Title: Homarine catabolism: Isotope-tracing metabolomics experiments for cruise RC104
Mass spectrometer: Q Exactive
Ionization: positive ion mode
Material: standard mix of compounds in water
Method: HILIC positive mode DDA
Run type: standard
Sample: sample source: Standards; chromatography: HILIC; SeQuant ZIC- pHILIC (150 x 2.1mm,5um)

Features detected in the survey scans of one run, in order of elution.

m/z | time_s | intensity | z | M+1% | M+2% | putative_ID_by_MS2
218.1388 | 613 | 3.9e4 | - | - | - |
266.1597 | 615 | 2.2e6 | 1 | 11 | 1 |
165.0677 | 615 | 5.4e5 | 1 | 10 | 8 |
238.1285 | 615 | 1.8e5 | 1 | 11 | - |
134.0813 | 615 | 1.0e5 | - | - | - |
263.1254 | 615 | 8.4e4 | - | - | - |
189.0758 | 615 | 6.0e4 | - | - | - |
146.1175 | 616 | 2.6e7 | 1 | 8 | - | C7H16NO2+
87.0446 | 616 | 3.8e5 | 1 | 5 | - |
206.1024 | 616 | 2.5e5 | - | - | - | C8H16NO5+
183.0285 | 616 | 1.3e5 | - | - | - |
85.0290 | 616 | 1.3e5 | - | - | - |
105.0550 | 616 | 8.9e4 | - | - | - |
158.1652 | 616 | 7.4e4 | - | - | - |
234.1337 | 616 | 5.9e4 | - | - | - |
117.0549 | 616 | 5.8e4 | - | - | - |
261.9048 | 616 | 4.8e4 | - | - | - |
146.5751 | 616 | 3.7e4 | - | - | - |
60.0645 | 617 | 1.7e5 | - | - | - |
164.0668 | 619 | 4.1e6 | - | - | - |
144.1020 | 619 | 1.9e6 | 1 | 7 | - | C7H14NO2+
97.0765 | 619 | 1.4e5 | 1 | 8 | - |
147.1146 | 619 | 8.0e4 | - | - | - |
178.1591 | 619 | 6.6e4 | - | - | - |
146.2113 | 619 | 5.1e4 | - | - | - |
194.0927 | 620 | 1.4e5 | - | - | - |
240.0577 | 620 | 7.9e4 | - | - | - |
60.0582 | 620 | 5.4e4 | - | - | - |
96.0813 | 621 | 1.6e5 | - | - | - |
229.0493 | 624 | 4.6e4 | - | - | - |
166.0533 | 625 | 1.4e6 | 1 | 6 | 4 |
82.0144 | 625 | 1.6e5 | - | - | - |
149.0267 | 625 | 1.1e5 | - | - | - | C5H9O3S+
192.0690 | 625 | 7.9e4 | - | - | - |
193.0894 | 626 | 2.6e6 | - | - | - |
131.0704 | 627 | 5.8e5 | 1 | 7 | - | C6H11O3+
82.0144 | 630 | 1.6e5 | - | - | - |
211.0938 | 630 | 1.1e5 | - | - | - |
385.1288 | 632 | 1.3e6 | 1 | 14 | 4 | S-adenosylhomocysteine, C14H20N6O5S [M+H]+
195.0852 | 632 | 1.1e5 | 1 | 13 | - |
142.0517 | 634 | 1.5e5 | - | - | - |
407.0983 | 634 | 5.5e4 | 1 | 22 | 17 |
204.1232 | 638 | 3.8e5 | - | - | - | C9H18NO4+
179.0048 | 638 | 3.4e5 | - | - | - |
136.0618 | 638 | 2.4e5 | 1 | 4 | - |
160.0969 | 638 | 1.9e5 | - | - | - |
218.1388 | 638 | 1.8e5 | - | - | - |
121.0320 | 638 | 1.2e5 | - | - | - |
140.0819 | 638 | 6.6e4 | - | - | - |
189.1235 | 638 | 5.0e4 | - | - | - |
180.1091 | 638 | 3.8e4 | - | - | - |
139.0503 | 638 | 3.8e4 | - | - | - |
250.1285 | 640 | 1.2e6 | 1 | 11 | 1 |
268.0665 | 640 | 1.6e5 | 1 | 12 | 16 |
284.0440 | 640 | 4.3e4 | - | - | - |
222.0972 | 642 | 5.1e5 | 1 | 8 | - | C8H16NO6+
87.0446 | 642 | 3.2e5 | - | - | - |
119.0341 | 642 | 1.7e5 | - | - | - |
205.0707 | 642 | 1.6e5 | - | - | - | C8H13O6+
101.0237 | 642 | 1.3e5 | - | - | - | C4H5O3+
252.1440 | 642 | 4.2e4 | - | - | - |
162.0761 | 643 | 7.9e6 | 1 | 7 | 1 |
98.0605 | 643 | 7.7e5 | 1 | 5 | - |
144.0655 | 643 | 6.0e5 | 1 | 7 | - |
290.0484 | 643 | 4.5e4 | - | - | - |
116.0709 | 644 | 2.9e5 | 1 | 7 | - |
194.0927 | 644 | 2.2e5 | 1 | 5 | - |
227.0526 | 644 | 7.8e4 | - | - | - |
180.0866 | 651 | 5.8e5 | - | - | - |
236.1492 | 651 | 6.4e4 | - | - | - |
206.1023 | 651 | 5.1e4 | - | - | - | C8H16NO5+
165.0509 | 653 | 3.9e4 | - | - | - |
114.5586 | 655 | 7.1e4 | - | - | - |
181.0900 | 657 | 3.7e4 | - | - | - |
239.0213 | 662 | 9.4e4 | - | - | - |
102.0554 | 665 | 6.1e4 | - | - | - |
120.0657 | 666 | 4.5e5 | 1 | 5 | - |
146.0812 | 666 | 5.5e4 | - | - | - |
74.0607 | 668 | 6.0e4 | - | - | - |
241.0189 | 671 | 4.0e4 | - | - | - |
252.1077 | 672 | 6.1e5 | 1 | 10 | 2 | C9H18NO7+
82.0144 | 672 | 1.9e5 | - | - | - |
234.0972 | 674 | 8.7e4 | - | - | - |
179.0736 | 675 | 2.5e6 | 1 | 7 | 4 | C7H14O3S [M+H]+
117.0549 | 675 | 1.9e5 | 1 | 6 | - |
133.0738 | 676 | 1.0e5 | - | - | - |
95.0443 | 679 | 1.1e5 | - | - | - |
132.1563 | 680 | 3.7e4 | - | - | - |
166.0644 | 681 | 5.9e5 | - | - | - |
131.9967 | 681 | 4.3e4 | - | - | - |
220.0816 | 682 | 1.1e6 | 1 | 9 | 1 | O-succinyl-homoserine, C8H13NO6 [M+H]+
60.0582 | 682 | 5.3e4 | - | - | - |
133.0738 | 684 | 3.2e5 | - | - | - |
86.0606 | 684 | 3.0e5 | 1 | 5 | - |
283.0775 | 684 | 9.0e4 | - | - | - |
194.0775 | 684 | 4.6e4 | - | - | - |
165.0640 | 684 | 4.3e4 | - | - | - |
132.0767 | 685 | 3.1e7 | 1 | 0 | - |
133.0801 | 685 | 1.5e6 | 1 | 2 | - |
90.0555 | 685 | 6.7e5 | 1 | 3 | - |
114.0665 | 685 | 1.7e5 | 1 | 7 | - |
68.0502 | 685 | 4.2e4 | - | - | - |
258.1101 | 686 | 5.2e6 | 1 | 8 | 1 | C8H21NO6P+
290.1345 | 686 | 1.0e6 | 1 | 12 | 2 |
82.0144 | 686 | 2.1e5 | - | - | - |
321.1059 | 686 | 7.2e4 | - | - | - |
269.0104 | 686 | 5.7e4 | - | - | - |
227.1026 | 686 | 4.1e4 | - | - | - |
114.0552 | 686 | 3.9e4 | - | - | - |
104.1074 | 688 | 1.6e5 | - | - | - |
312.1039 | 688 | 6.3e4 | - | - | - |
84.0119 | 688 | 4.4e4 | - | - | - |
280.0920 | 688 | 3.7e4 | - | - | - |
122.0733 | 689 | 1.9e5 | - | - | - |
94.5472 | 689 | 8.5e4 | - | - | - |
131.6852 | 690 | 3.7e4 | - | - | - |
86.0970 | 693 | 4.2e4 | - | - | - |
166.0462 | 694 | 4.6e5 | - | - | - |
122.0733 | 694 | 1.9e5 | 1 | 8 | 38 |
182.0316 | 694 | 1.3e5 | - | - | - |
225.0207 | 694 | 8.8e4 | - | - | - |
240.0220 | 694 | 3.7e4 | - | - | - |
181.0309 | 700 | 5.1e5 | - | - | - |
102.0343 | 700 | 1.1e5 | - | - | - |
199.0415 | 700 | 7.5e4 | - | - | - |
201.0274 | 700 | 6.5e4 | 1 | 14 | 20 |
94.5460 | 704 | 1.0e5 | - | - | - |
147.0764 | 708 | 1.8e6 | 1 | 5 | 1 | Glutamine, C5H10N2O3 [M+H]+
130.0500 | 708 | 1.2e6 | 1 | 6 | - |
84.0450 | 708 | 2.2e5 | 1 | 5 | - |
101.0714 | 709 | 4.8e4 | - | - | - |
213.0985 | 712 | 3.7e4 | - | - | - |
345.0781 | 715 | 7.4e5 | 1 | 14 | 5 |
408.0740 | 715 | 4.1e4 | 1 | 23 | 21 |
122.0716 | 716 | 6.4e4 | - | - | - |
133.0609 | 720 | 2.8e5 | 1 | 5 | - |
388.1813 | 720 | 4.3e4 | - | - | - |
360.1499 | 722 | 2.6e5 | 1 | 15 | 3 |
365.1054 | 722 | 6.9e4 | 1 | 13 | - |
365.0929 | 722 | 5.1e4 | - | - | - |
231.0397 | 726 | 6.7e4 | 1 | 15 | - |
168.0437 | 728 | 1.4e6 | 1 | 3 | 4 |
308.0910 | 730 | 1.3e5 | - | - | - |
314.9977 | 734 | 4.2e4 | - | - | - |
106.0502 | 739 | 2.2e5 | - | - | - |
76.0400 | 739 | 7.1e4 | - | - | - |
180.0618 | 739 | 4.9e4 | - | - | - |
355.0739 | 741 | 1.8e5 | 1 | 11 | 11 |
84.0450 | 741 | 8.1e4 | - | - | - |
132.0656 | 741 | 5.6e4 | - | - | - |
148.0604 | 743 | 6.8e5 | 1 | 5 | - | glutamic acid, C5H9NO4 [M+H]+
130.0500 | 743 | 1.3e5 | - | - | - |
102.0554 | 743 | 3.9e4 | - | - | - |
184.0734 | 751 | 3.9e6 | 1 | 5 | 1 | C5H15NO4P+
165.0702 | 751 | 4.5e5 | - | - | - |
265.0798 | 751 | 8.7e4 | 1 | 10 | 17 |
159.0765 | 753 | 4.4e5 | 1 | 7 | - |
180.0444 | 754 | 2.9e5 | 1 | 7 | - |
176.1030 | 755 | 7.7e5 | 1 | 6 | - | Citrulline, C6H13N3O3 [M+H]+
113.0713 | 757 | 5.0e4 | - | - | - |
328.9778 | 757 | 4.1e4 | - | - | - |
195.9744 | 760 | 6.8e4 | - | - | - |
134.0449 | 761 | 1.8e5 | 1 | 5 | - |
399.1445 | 761 | 1.4e5 | 1 | 17 | - | S-adenosyl-L-methionine, C15H22N6O5S [M+H]+
231.9830 | 761 | 1.0e5 | - | - | - |
221.0233 | 761 | 3.9e4 | - | - | - |
182.0318 | 762 | 1.0e5 | - | - | - |
198.0096 | 764 | 3.6e4 | - | - | - |
269.0624 | 769 | 1.9e5 | 1 | 12 | 9 | Homocystine, C8H16N2O4S2 [M+H]+
263.0363 | 771 | 9.5e4 | 1 | 27 | 29 |
307.0261 | 771 | 4.6e4 | - | - | - |
368.1916 | 771 | 4.2e4 | - | - | - |
223.0564 | 772 | 7.0e5 | 1 | 7 | 13 |
200.0404 | 772 | 8.0e4 | 1 | 12 | 20 |
205.0459 | 772 | 7.0e4 | 1 | 11 | 15 |
224.0571 | 772 | 6.9e4 | 1 | 25 | 14 |
281.0117 | 772 | 6.9e4 | - | - | - |
316.0339 | 772 | 5.0e4 | - | - | - |
259.0299 | 772 | 5.0e4 | - | - | - |
322.0258 | 772 | 4.1e4 | - | - | - |
239.0339 | 774 | 1.9e5 | 1 | 8 | - |
182.0298 | 774 | 1.5e5 | 1 | 6 | 15 |
198.0074 | 774 | 1.5e5 | 1 | 7 | - |
300.0564 | 774 | 1.4e5 | 1 | 7 | 16 |
177.0509 | 774 | 1.0e5 | 1 | 6 | 15 |
322.0383 | 774 | 8.6e4 | - | - | - |
415.0035 | 774 | 6.2e4 | - | - | - |
338.0033 | 774 | 5.9e4 | - | - | - |
399.0260 | 774 | 5.4e4 | 1 | 26 | 32 |
275.0074 | 774 | 5.3e4 | - | - | - |
384.0262 | 774 | 4.5e4 | 1 | 25 | 27 |
273.1193 | 776 | 6.3e4 | 1 | 14 | - | C10H17N4O5+
122.5473 | 778 | 7.0e4 | - | - | - |
222.0223 | 779 | 1.3e5 | 1 | 7 | - |
279.0139 | 779 | 9.2e4 | 1 | 11 | - |
241.0311 | 783 | 3.2e5 | 1 | 7 | 9 | Cystine, C6H12N2O4S2 [M+H]+
251.0512 | 787 | 3.9e4 | - | - | - |
97.9918 | 790 | 1.3e6 | - | - | - |
310.1495 | 792 | 5.6e4 | 1 | 17 | - |
338.1808 | 793 | 4.6e5 | 1 | 14 | 2 |
182.0316 | 793 | 1.1e5 | - | - | - |
206.1024 | 793 | 5.3e4 | - | - | - |
87.0446 | 793 | 4.4e4 | - | - | - |
195.9744 | 795 | 7.4e4 | - | - | - |
239.0213 | 796 | 9.5e4 | - | - | - |
237.9873 | 796 | 6.8e4 | - | - | - |
197.0085 | 797 | 3.7e5 | - | - | - |
231.9829 | 797 | 1.1e5 | 1 | 27 | - |
221.0233 | 797 | 5.2e4 | - | - | - |
240.0220 | 797 | 3.9e4 | - | - | - |
199.0060 | 800 | 5.9e4 | - | - | - |
241.0189 | 800 | 3.9e4 | 1 | 28 | - |
155.9818 | 801 | 2.1e5 | 1 | 12 | - |
85.0290 | 803 | 8.2e4 | - | - | - |
269.0104 | 803 | 5.5e4 | - | - | - |
365.1554 | 803 | 5.1e4 | 1 | 13 | - |
307.1022 | 803 | 4.6e4 | 1 | 18 | - |
140.0043 | 803 | 3.8e4 | - | - | - |
352.1601 | 804 | 1.1e6 | 1 | 16 | 2 |
324.1288 | 804 | 2.6e5 | 1 | 12 | - |
103.0394 | 806 | 3.9e4 | - | - | - |
205.0707 | 807 | 6.5e4 | - | - | - |
104.0513 | 808 | 4.2e4 | - | - | - |
104.1629 | 810 | 3.9e4 | - | - | - |
198.0093 | 811 | 4.4e4 | - | - | - |
324.0328 | 813 | 3.7e4 | - | - | - |
109.0287 | 814 | 1.3e5 | 1 | 8 | - |
425.0443 | 814 | 1.2e5 | - | - | - | C12H19N4O7P2S+
105.1044 | 814 | 5.7e4 | - | - | - |
284.9879 | 814 | 4.6e4 | - | - | - |
243.0264 | 814 | 4.1e4 | - | - | - |
278.0635 | 814 | 4.0e4 | - | - | - |
102.0342 | 815 | 1.4e5 | - | - | - |
104.1073 | 817 | 1.6e7 | 1 | 0 | - |
105.1107 | 818 | 8.8e5 | 1 | 2 | - |
141.0004 | 818 | 7.7e4 | - | - | - |
488.0404 | 818 | 3.7e4 | 1 | 25 | 25 |
104.0513 | 819 | 6.7e4 | - | - | - |
104.1630 | 819 | 5.5e4 | - | - | - |
95.0496 | 822 | 3.9e4 | - | - | - |
240.9982 | 825 | 4.4e4 | - | - | - |
195.9744 | 826 | 8.1e4 | - | - | - |
233.9805 | 826 | 3.8e4 | - | - | - |
328.9777 | 827 | 4.1e4 | - | - | - |
212.9859 | 827 | 3.9e4 | - | - | - |
171.9594 | 833 | 6.2e4 | - | - | - |
427.0951 | 833 | 5.0e4 | 1 | 18 | - |
291.1297 | 837 | 2.9e5 | 1 | 13 | - | Argininosuccinic acid, C10H18N4O6 [M+H]+
62.0608 | 840 | 4.7e5 | 1 | 3 | - |
246.1084 | 841 | 4.4e4 | - | - | - |
198.0092 | 847 | 4.3e4 | - | - | - |
253.9648 | 851 | 4.0e4 | - | - | - |
95.0496 | 864 | 4.0e4 | - | - | - |
215.1463 | 866 | 5.6e4 | - | - | - |
95.0489 | 868 | 4.4e4 | - | - | - |
244.0237 | 886 | 1.2e5 | 1 | 6 | 16 |
218.9747 | 886 | 4.5e4 | - | - | - |
202.9972 | 887 | 9.9e4 | - | - | - |
224.9791 | 887 | 7.1e4 | 1 | 17 | 13 |
260.0012 | 887 | 5.6e4 | - | - | - |
168.9897 | 890 | 4.6e4 | - | - | - |
141.0004 | 897 | 8.0e4 | 1 | 8 | - |
156.0768 | 909 | 1.3e5 | - | - | - |
95.0496 | 914 | 5.3e4 | - | - | - |
182.0925 | 919 | 5.5e4 | - | - | - |
138.1026 | 922 | 5.9e4 | - | - | - |
95.0496 | 951 | 4.5e4 | - | - | - |
95.0496 | 972 | 5.2e4 | - | - | - |
95.0496 | 981 | 5.3e4 | - | - | - |
95.0496 | 1003 | 6.1e4 | - | - | - |
163.1077 | 1008 | 1.7e5 | 1 | 8 | - |
133.0972 | 1009 | 1.6e5 | - | - | - |
116.0709 | 1009 | 1.1e5 | - | - | - |
95.0496 | 1013 | 5.9e4 | - | - | - |
95.0496 | 1037 | 6.7e4 | - | - | - |
72.0815 | 1045 | 1.7e6 | - | - | - |
95.0496 | 1049 | 7.3e4 | - | - | - |
166.0462 | 1059 | 3.3e5 | - | - | - |
95.0496 | 1093 | 7.4e4 | - | - | - |
95.0496 | 1108 | 7.5e4 | - | - | - |
95.0496 | 1116 | 8.2e4 | - | - | - |
130.0864 | 1123 | 9.4e4 | - | - | - | C6H12NO2+
95.0496 | 1123 | 8.5e4 | - | - | - |
73.0848 | 1123 | 7.5e4 | - | - | - |
147.1128 | 1126 | 1.9e5 | - | - | - |
84.0814 | 1126 | 9.9e4 | - | - | - |
136.1121 | 1139 | 1.1e5 | - | - | - | C9H14N+
201.0301 | 1139 | 5.9e4 | - | - | - |
95.0492 | 1151 | 7.8e4 | - | - | - |
95.0496 | 1157 | 9.5e4 | - | - | - |
95.0492 | 1161 | 8.6e4 | - | - | - |
163.1329 | 1162 | 1.2e5 | - | - | - |
95.0496 | 1172 | 9.7e4 | - | - | - |
175.1190 | 1181 | 8.0e5 | 1 | 6 | - | Arginine, C6H14N4O2 [M+H]+
130.0976 | 1181 | 5.1e4 | - | - | - |
127.0980 | 1183 | 7.9e4 | 1 | 7 | - | C5H11N4+
119.0398 | 1188 | 3.7e5 | - | - | - |
203.9934 | 1190 | 9.7e4 | - | - | - |
197.0169 | 1190 | 5.6e4 | - | - | - |
95.0496 | 1195 | 9.7e4 | - | - | - |
72.0815 | 1198 | 1.7e6 | - | - | - |
94.5461 | 1216 | 6.1e4 | - | - | - |
95.0496 | 1227 | 1.0e5 | - | - | - |
83.0610 | 1234 | 1.4e6 | - | - | - |
95.0496 | 1247 | 1.1e5 | - | - | - |
73.0848 | 1258 | 8.2e4 | - | - | - |
95.0496 | 1266 | 1.1e5 | - | - | - |
88.0956 | 1275 | 6.4e4 | - | - | - |
94.5460 | 1285 | 6.0e4 | - | - | - |
95.0496 | 1314 | 1.2e5 | - | - | - |
95.0496 | 1344 | 1.3e5 | - | - | - |
198.0009 | 1364 | 5.9e4 | - | - | - |
391.2841 | 1370 | 8.6e4 | 1 | 30 | - |
180.0028 | 1370 | 6.3e4 | - | - | - |
260.9974 | 1373 | 3.7e4 | - | - | - |
175.9811 | 1374 | 3.9e4 | - | - | - |
95.0496 | 1376 | 1.9e5 | - | - | - |
274.9980 | 1381 | 4.7e4 | 1 | 19 | - |
201.0301 | 1383 | 7.1e4 | 1 | 15 | 20 |
259.0205 | 1383 | 4.6e4 | - | - | - |
245.0199 | 1383 | 4.6e4 | - | - | - |
247.9831 | 1388 | 1.7e5 | - | - | - |
219.9708 | 1388 | 4.9e4 | - | - | - |
95.0496 | 1390 | 2.3e5 | - | - | - |
225.0206 | 1394 | 6.1e4 | - | - | - |
178.0141 | 1394 | 4.8e4 | 1 | 16 | - |
199.0414 | 1396 | 7.2e4 | - | - | - |
158.0149 | 1399 | 6.5e4 | - | - | - |
94.5460 | 1400 | 8.3e4 | - | - | - |
95.0496 | 1408 | 3.7e5 | - | - | - |
391.2841 | 1411 | 1.2e5 | - | - | - |
436.3419 | 1411 | 4.1e4 | - | - | - |
119.0398 | 1412 | 6.0e5 | - | - | - |
134.1176 | 1426 | 6.6e4 | - | - | - | C6H16NO2+
181.0308 | 1428 | 1.2e5 | - | - | - |
216.0963 | 1431 | 4.9e4 | - | - | - |
95.0496 | 1433 | 6.4e5 | - | - | - |
213.9244 | 1433 | 4.2e4 | - | - | - |
216.0941 | 1437 | 5.1e4 | - | - | - |
95.0496 | 1439 | 7.2e5 | - | - | - |
181.0308 | 1445 | 1.1e5 | - | - | - |
102.0342 | 1448 | 1.1e5 | - | - | - |
77.0392 | 1450 | 3.7e4 | - | - | - |
181.0308 | 1454 | 1.2e5 | - | - | - |
83.0381 | 1454 | 3.9e4 | - | - | - |
60.0452 | 1462 | 6.9e5 | - | - | - |
83.0381 | 1462 | 3.6e4 | - | - | - |
142.0052 | 1467 | 3.6e4 | - | - | - |
168.9460 | 1474 | 5.4e4 | - | - | - |
62.9825 | 1475 | 2.3e5 | - | - | - |
180.9640 | 1475 | 5.4e4 | - | - | - |
268.8932 | 1475 | 5.3e4 | - | - | - |
142.0052 | 1475 | 4.4e4 | - | - | - |
188.9416 | 1475 | 3.9e4 | - | - | - |
128.9536 | 1476 | 7.9e5 | - | - | - |
226.9365 | 1476 | 9.0e4 | 1 | 16 | 17 |
292.9082 | 1476 | 6.9e4 | - | - | - |
284.9269 | 1476 | 5.5e4 | 1 | 27 | - |
122.9700 | 1476 | 3.8e4 | - | - | - |
234.9177 | 1478 | 4.6e4 | - | - | - |
95.0443 | 1479 | 7.6e4 | - | - | - |
77.0392 | 1479 | 4.3e4 | - | - | - |
202.9216 | 1480 | 1.1e5 | - | - | - |
244.9345 | 1482 | 5.3e4 | - | - | - |
105.0450 | 1482 | 3.7e4 | - | - | - |
94.5461 | 1485 | 5.9e4 | - | - | - |
83.0381 | 1485 | 4.6e4 | - | - | - |
119.0398 | 1490 | 4.7e5 | - | - | - |
181.0308 | 1491 | 1.1e5 | - | - | - |
94.5465 | 1497 | 6.7e4 | - | - | - |
